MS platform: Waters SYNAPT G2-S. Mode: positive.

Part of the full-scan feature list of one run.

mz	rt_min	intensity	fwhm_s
164.931	0.12	2.8e2	11
265.178	0.12	2.7e2	10
285.203	0.12	2.4e2	8
203.142	0.12	2.2e2	6
224.957	0.14	3.6e2	9
139.983	0.16	4.1e2	11
391.283	0.16	3.2e2	10
338.233	0.16	2.1e2	8
482.256	0.16	1.8e2	10
189.114	0.16	1.7e2	9
226.891	0.17	5.1e2	12
297.239	0.17	3.7e2	12
179.991	0.21	5.7e2	14
171.100	0.21	4.6e2	11
140.961	0.21	3.7e2	6
167.129	0.21	2.7e2	6
362.867	0.21	2.3e2	11
341.268	0.21	2.3e2	10
362.190	0.23	3.9e2	10
267.158	0.23	2.6e2	8
310.234	0.23	2.6e2	8
410.854	0.23	2.3e2	8
232.061	0.24	3.2e2	12
233.081	0.26	5.3e2	5
677.362	0.26	3.1e2	11
154.933	0.28	4.3e2	10
365.278	0.28	2.1e2	8
113.964	0.38	1.0e4	13
413.211	0.38	6.7e3	8
453.167	0.38	5.2e3	9
828.235	0.38	4.9e3	14
277.180	0.38	4.1e3	8
373.046	0.38	3.9e3	8
163.073	0.38	3.5e3	8
331.188	0.38	3.2e3	8
167.994	0.38	3.1e3	7
710.271	0.38	2.7e3	10
284.295	0.38	2.6e3	8
761.340	0.38	2.4e3	9
563.158	0.38	2.1e3	8
